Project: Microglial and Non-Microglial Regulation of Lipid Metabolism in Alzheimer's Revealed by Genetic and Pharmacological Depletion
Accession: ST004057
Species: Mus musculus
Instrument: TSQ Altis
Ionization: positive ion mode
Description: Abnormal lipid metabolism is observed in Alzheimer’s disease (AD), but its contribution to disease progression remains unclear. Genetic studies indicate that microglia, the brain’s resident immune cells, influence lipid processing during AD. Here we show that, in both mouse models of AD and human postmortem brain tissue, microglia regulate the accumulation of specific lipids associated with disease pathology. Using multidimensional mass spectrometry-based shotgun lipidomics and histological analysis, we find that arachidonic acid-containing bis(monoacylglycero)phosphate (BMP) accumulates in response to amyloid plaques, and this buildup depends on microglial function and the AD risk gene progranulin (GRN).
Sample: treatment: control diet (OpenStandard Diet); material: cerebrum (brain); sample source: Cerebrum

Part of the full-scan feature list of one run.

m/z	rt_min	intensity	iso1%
665.5	5.17	1.1e5	-
934.9	5.17	9.8e4	-
948.0	5.17	9.6e4	-
688.3	5.17	9.2e4	-
961.5	5.17	8.1e4	-
825.1	5.17	8.1e4	-
917.2	5.17	7.5e4	-
931.9	5.17	6.9e4	-
985.4	5.17	6.2e4	-
976.1	5.17	6.0e4	-
884.2	5.18	1.2e5	-
729.1	5.18	1.1e5	-
604.0	5.18	1.1e5	-
996.9	5.18	6.8e4	-
864.1	5.18	6.4e4	-
661.8	5.20	1.1e5	-
922.2	5.20	9.7e4	-
928.3	5.20	8.4e4	-
826.1	5.21	1.0e5	-
699.0	5.21	9.2e4	-
955.0	5.21	8.5e4	-
988.9	5.21	8.2e4	-
925.7	5.21	7.7e4	-
911.5	5.22	1.1e5	-
934.0	5.22	7.9e4	-
896.7	5.24	1.1e5	-
902.3	5.24	8.8e4	-
953.2	5.24	8.1e4	-
943.5	5.24	7.4e4	-
994.2	5.24	7.4e4	-
937.3	5.24	6.1e4	-
986.7	5.25	1.2e5	-
624.4	5.25	1.1e5	-
970.1	5.25	9.2e4	-
927.3	5.25	9.2e4	-
930.4	5.25	8.7e4	-
664.5	5.25	7.9e4	-
635.0	5.26	9.8e4	-
860.1	5.26	9.6e4	-
861.0	5.26	8.9e4	-
959.4	5.26	8.0e4	-
651.8	5.26	7.4e4	-
985.7	5.26	6.1e4	-
851.1	5.26	5.5e4	-
895.4	5.28	1.2e5	75
639.1	5.28	1.2e5	-
878.7	5.28	9.7e4	-
977.6	5.28	7.9e4	-
717.2	5.29	1.2e5	-
716.3	5.29	9.7e4	-
998.5	5.29	9.0e4	-
996.6	5.29	8.3e4	-
920.9	5.29	8.1e4	-
989.5	5.29	8.0e4	-
939.4	5.29	7.7e4	-
964.2	5.29	7.3e4	-
962.3	5.29	6.7e4	-
868.3	5.29	6.7e4	-
705.2	5.30	1.2e5	73
939.9	5.30	1.1e5	-
610.8	5.30	9.1e4	-
916.5	5.30	8.9e4	-
923.7	5.30	8.7e4	-
676.8	5.30	7.1e4	-
980.5	5.30	6.9e4	-
750.0	5.32	1.2e5	-
640.7	5.32	9.7e4	-
614.9	5.32	9.6e4	-
866.9	5.32	7.9e4	-
703.8	5.33	1.1e5	-
930.0	5.33	1.0e5	-
634.6	5.33	1.0e5	-
953.7	5.33	8.9e4	-
900.3	5.33	8.6e4	-
855.1	5.33	7.9e4	-
940.1	5.33	5.7e4	-
660.2	5.34	1.1e5	-
876.6	5.34	1.0e5	-
946.0	5.34	9.8e4	-
666.6	5.34	8.6e4	-
650.9	5.34	8.3e4	-
996.1	5.34	6.7e4	-
636.2	5.36	1.1e5	-
999.0	5.36	8.7e4	-
825.2	5.36	7.9e4	-
975.1	5.36	7.3e4	-
917.1	5.36	7.0e4	-
609.2	5.37	1.2e5	-
611.6	5.37	1.1e5	-
663.1	5.37	1.0e5	-
664.8	5.37	1.0e5	-
672.0	5.37	9.6e4	-
874.4	5.37	9.6e4	-
657.9	5.37	9.0e4	-
925.2	5.38	8.2e4	-
843.4	5.40	1.1e5	-
919.0	5.40	9.8e4	-
684.2	5.40	9.4e4	-
651.7	5.40	9.1e4	-
950.0	5.40	8.9e4	-
